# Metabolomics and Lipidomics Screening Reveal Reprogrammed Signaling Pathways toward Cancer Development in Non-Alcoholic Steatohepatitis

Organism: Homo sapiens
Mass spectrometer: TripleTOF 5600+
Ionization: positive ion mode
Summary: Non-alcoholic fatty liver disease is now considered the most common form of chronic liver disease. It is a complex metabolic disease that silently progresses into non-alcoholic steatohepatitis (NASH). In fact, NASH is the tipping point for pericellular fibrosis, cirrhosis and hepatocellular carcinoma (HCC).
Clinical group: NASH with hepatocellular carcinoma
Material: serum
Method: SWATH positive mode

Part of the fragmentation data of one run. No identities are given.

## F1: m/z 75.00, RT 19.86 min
strong (>30%): 59.050
medium (5-30%): 69.044 53.001 61.030 72.081 70.065 73.063 60.044 60.083
weak (<5%): 53.039 65.039 58.028 72.046 58.069

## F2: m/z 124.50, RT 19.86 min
strong (>30%): 118.085 59.050 58.066 121.028 73.065 65.039
medium (5-30%): 72.083 122.096 91.054 77.040 59.072 108.081 79.056 93.063 119.091 114.090 55.056 78.040 56.051 115.061 120.082 121.098 93.035 92.050 69.069 53.040 89.059 109.013 80.051 108.044 58.029 117.063 100.078 62.929 109.095 61.064

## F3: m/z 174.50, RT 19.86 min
strong (>30%): 158.153 149.023
medium (5-30%): 135.101 131.066 73.065 135.044 102.091 170.094 93.064 157.083 91.056 150.030 163.121 158.095 159.155 105.072 171.079 117.063 143.077 89.061 162.110 59.050 77.039 172.096 69.069 115.055 159.065 167.131 65.039 121.028 81.070 129.068 151.039 133.066 57.070 133.099

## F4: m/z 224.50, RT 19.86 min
strong (>30%): 149.022 205.158 220.182
medium (5-30%): 163.147 159.067 131.087 121.029 217.111 206.162 221.184 219.177 91.052 147.114 93.069 119.084 95.085 173.080 105.070 149.096 175.144 214.092 133.104 129.065 207.169 77.039 150.025 79.055 151.091 140.998 155.104 55.055 81.069 204.137 187.148 171.096 155.072

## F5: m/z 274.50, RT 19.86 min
strong (>30%): 149.024
medium (5-30%): 150.027 205.088
weak (<5%): 74.096 256.300 121.028 57.069 270.278

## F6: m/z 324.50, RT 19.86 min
strong (>30%): 300.355 304.300 317.114 147.081 301.140 321.242 281.249 282.259 133.099 112.897
medium (5-30%): 322.255 305.176 183.107 299.265 240.264 295.225 312.338 161.132 310.312 119.087 305.243 317.242 305.306 279.237 91.053 149.133 313.243 121.100 81.069 319.269 292.265 314.263 98.981 319.221 308.228 321.144

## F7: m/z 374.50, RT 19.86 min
strong (>30%): 149.022 331.261 319.263 227.126 365.262 305.246 358.368 355.261 349.272 370.300 353.255
medium (5-30%): 335.272 345.274 371.298 147.070 333.282 355.078 368.315 363.305 267.000 357.275 332.263 199.925 163.077 317.248 337.273 129.052 145.100 361.268 369.265 249.185 341.092 356.071 372.308 241.193 157.100

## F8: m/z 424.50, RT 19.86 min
strong (>30%): 397.292 271.153 414.335 389.341 413.341 419.305 421.327 387.324 391.291 373.277 411.324 403.316 405.254 221.154 407.343 405.329 385.304
medium (5-30%): 406.285 413.266 398.301 279.233 357.278 401.304 415.322 375.297 393.301 412.313 185.121 161.134 149.025 305.236 365.267 165.091 371.297 422.331

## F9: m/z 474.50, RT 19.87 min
strong (>30%): 463.346 445.335 447.350 441.324 431.353 413.343 429.337 465.361 449.363 458.355 461.327 427.323 464.352 315.180 223.170 401.329 446.332 391.338 279.235 411.331 341.023
medium (5-30%): 445.122 409.313 389.342 467.358 403.326 349.243 405.333 133.094 466.360 433.328 459.351 471.324 453.332 451.349 432.359

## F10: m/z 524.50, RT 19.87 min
strong (>30%): 521.329 503.326 501.301 505.343 519.312 507.360 522.332 506.351 485.352 502.379 281.055
medium (5-30%): 504.331 184.076 517.296 519.398 520.312 223.170 513.359 508.375 515.373 473.366 307.192 502.307 486.354 511.345 133.087 503.112 489.362 282.054 291.235 359.211 509.386 147.067 435.375

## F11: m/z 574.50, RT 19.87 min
strong (>30%): 567.328 568.333 519.403 550.387 571.340 562.325
medium (5-30%): 569.326 563.327 565.334 557.379 551.387 473.321 559.391 561.320 555.365 553.344 559.293 552.385 551.347 572.367 556.365 558.388 533.389 565.266 560.342 517.385 569.431 550.627 520.409 223.171 537.401 559.360 515.388 535.399 564.340 279.236

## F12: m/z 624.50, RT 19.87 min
strong (>30%): 610.189 611.354 612.182 355.072 611.183 617.423
medium (5-30%): 613.189 619.392 613.337 605.362 356.072 612.370 604.404 609.467 603.416 620.414 281.051 221.086 618.426 607.369 608.372 615.375 357.067 621.431 601.385 266.998 616.178 600.418 606.382 607.457 587.410 583.413 609.385 589.440 177.121 609.335
